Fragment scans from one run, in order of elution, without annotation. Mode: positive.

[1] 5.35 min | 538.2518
mass | 502.2303 | 520.2469 | 538.2515
Abundance | 4 | 19 | 100

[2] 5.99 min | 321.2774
mass | 127.0725 | 209.1508 | 210.1548 | 321.2752
Abundance | 6 | 100 | 12 | 14

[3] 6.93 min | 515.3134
mass | 86.0984 | 104.1082 | 146.9817 | 147.9875 | 164.9909 | 184.0730 | 239.2411 | 240.0985 | 257.2492 | 313.2749 | 314.2783 | 459.2482 | 460.2521 | 502.3329
Abundance | 7 | 21 | 65 | 4 | 5 | 100 | 4 | 4 | 9 | 71 | 12 | 45 | 8 | 8

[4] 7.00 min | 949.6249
mass | 104.1073 | 184.0738 | 496.3402 | 497.3438 | 498.3469
Abundance | 6 | 13 | 100 | 26 | 5

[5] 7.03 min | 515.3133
mass | 104.1075 | 146.9815 | 184.0734 | 313.2741 | 459.2489 | 460.2514 | 478.3290
Abundance | 34 | 17 | 4 | 21 | 100 | 16 | 8

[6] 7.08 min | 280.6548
mass | 86.0983 | 104.1074 | 118.9201 | 125.0004 | 131.0028 | 136.9312 | 154.9405 | 172.9507 | 184.0741 | 190.9641 | 198.9690 | 210.9688 | 216.9781 | 240.1017
Abundance | 15 | 17 | 12 | 66 | 12 | 25 | 24 | 23 | 100 | 21 | 29 | 11 | 23 | 25

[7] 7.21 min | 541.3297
mass | 86.0975 | 104.1079 | 146.9813 | 184.0737 | 339.2891 | 485.2644 | 486.2670 | 504.3451 | 541.3249
Abundance | 4 | 33 | 15 | 5 | 19 | 100 | 19 | 7 | 6

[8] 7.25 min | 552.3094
mass | 124.9989 | 184.0732 | 185.0764 | 461.2268 | 509.2673 | 510.2715 | 549.3813
Abundance | 5 | 100 | 30 | 4 | 24 | 7 | 6

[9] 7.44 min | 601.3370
mass | 125.0033 | 155.0113 | 184.0738 | 185.0759 | 261.0384 | 267.2649 | 341.3052 | 342.3053 | 343.3152 | 598.3843 | 599.3874
Abundance | 7 | 16 | 100 | 6 | 6 | 6 | 96 | 19 | 5 | 9 | 10

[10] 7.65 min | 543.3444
mass | 104.1076 | 146.9818 | 341.3056 | 487.2797 | 488.2833 | 506.3604 | 543.3442
Abundance | 33 | 14 | 18 | 100 | 17 | 7 | 6

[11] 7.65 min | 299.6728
mass | 104.1066 | 112.9917 | 124.9995 | 131.0005 | 136.9312 | 139.0343 | 149.0090 | 154.9390 | 172.9517 | 180.9567 | 184.0726 | 190.9626 | 198.9664 | 216.9775
Abundance | 51 | 42 | 29 | 13 | 21 | 17 | 12 | 17 | 18 | 20 | 100 | 15 | 15 | 23

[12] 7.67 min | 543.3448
mass | 86.0975 | 104.1075 | 146.9816 | 341.3047 | 487.2801 | 488.2822 | 506.3594 | 543.3445
Abundance | 5 | 39 | 16 | 18 | 100 | 18 | 8 | 6

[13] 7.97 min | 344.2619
mass | 87.0281 | 95.0890 | 99.0255 | 101.0429 | 116.0545 | 240.2676 | 241.2698 | 252.2657 | 255.2118 | 264.2722 | 281.2301 | 298.2547 | 327.2330 | 344.2638
Abundance | 8 | 5 | 6 | 9 | 7 | 100 | 11 | 5 | 12 | 8 | 5 | 50 | 13 | 56

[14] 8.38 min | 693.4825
mass | 184.0734 | 185.0744 | 337.1994 | 478.3262 | 693.4867
Abundance | 100 | 10 | 6 | 8 | 11

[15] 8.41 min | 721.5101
mass | 184.0735 | 185.0775 | 549.4886 | 577.5239 | 578.5212 | 721.5056
Abundance | 37 | 6 | 3 | 12 | 6 | 100

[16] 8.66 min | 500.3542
mass | 131.0470 | 184.0751 | 352.3026 | 500.3522
Abundance | 5 | 15 | 11 | 100

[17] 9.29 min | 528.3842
mass | 107.0461 | 131.0511 | 184.0731 | 380.3304 | 381.3362 | 385.2800 | 528.3841
Abundance | 1 | 1 | 3 | 11 | 2 | 1 | 100

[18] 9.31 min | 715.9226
mass | 126.0544 | 138.0537 | 144.0646 | 168.0664 | 184.0723 | 186.0758 | 204.0869 | 252.2679 | 264.2692 | 265.2696 | 282.2795 | 502.4981 | 520.5101 | 521.5144
Abundance | 31 | 24 | 34 | 13 | 16 | 61 | 72 | 12 | 100 | 20 | 19 | 15 | 29 | 20

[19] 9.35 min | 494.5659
mass | 104.1042 | 184.0713 | 242.2858 | 494.5655
Abundance | 7 | 16 | 3 | 100

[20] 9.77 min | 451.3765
mass | 450.4068 | 451.2828 | 451.3764
Abundance | 18 | 2 | 100

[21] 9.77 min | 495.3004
mass | 184.0746 | 495.3005
Abundance | 1 | 100

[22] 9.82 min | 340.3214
mass | 104.1064 | 124.9991 | 184.0741 | 185.0749 | 264.2682 | 265.2693 | 338.3374
Abundance | 6 | 18 | 100 | 5 | 55 | 7 | 7

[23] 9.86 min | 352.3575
mass | 83.0735 | 100.0757 | 352.3575
Abundance | 10 | 13 | 100

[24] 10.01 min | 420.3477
mass | 122.0220 | 150.0918 | 151.0764 | 151.1008 | 165.0909 | 168.1018 | 178.0866 | 179.0923 | 196.0981 | 197.1010 | 388.3200 | 420.3488
Abundance | 3 | 6 | 3 | 3 | 3 | 3 | 24 | 3 | 55 | 5 | 3 | 100

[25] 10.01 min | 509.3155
mass | 507.3221 | 509.3172
Abundance | 3 | 100

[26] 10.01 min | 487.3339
mass | 136.0650 | 263.0825 | 264.0867 | 319.1115 | 319.1449 | 320.1526 | 326.2919 | 375.2083 | 376.2135 | 431.2768 | 432.2748 | 485.3822 | 487.3288
Abundance | 5 | 16 | 6 | 6 | 49 | 8 | 6 | 100 | 28 | 17 | 7 | 33 | 11

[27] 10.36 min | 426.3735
mass | 91.0558 | 103.0545 | 128.0625 | 141.0719 | 143.0835 | 156.0781 | 157.0871 | 165.0924 | 174.0918 | 332.3320 | 333.3366 | 409.3710 | 426.3732
Abundance | 10 | 5 | 11 | 4 | 7 | 14 | 5 | 5 | 6 | 47 | 17 | 6 | 100

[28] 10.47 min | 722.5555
mass | 184.0743 | 540.4738 | 664.4629 | 722.5542
Abundance | 4 | 1 | 1 | 100

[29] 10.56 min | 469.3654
mass | 466.5347 | 467.5383
Abundance | 100 | 35

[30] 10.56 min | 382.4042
mass | 158.1541 | 186.1870 | 270.2798 | 271.2827 | 310.3096 | 328.3189 | 329.3248 | 380.3298 | 382.4054
Abundance | 6 | 6 | 5 | 3 | 20 | 33 | 4 | 16 | 100

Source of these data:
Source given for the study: food metagenome
Instrument: maXis
Preparation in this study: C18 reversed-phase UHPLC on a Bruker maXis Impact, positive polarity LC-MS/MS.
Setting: food
Method: maXis Impact C18 RP-UHPLC positive mode
Material: eggs benedict, egg yolk
Data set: GFOP CMI workshop test data
Tags: CMI workshop
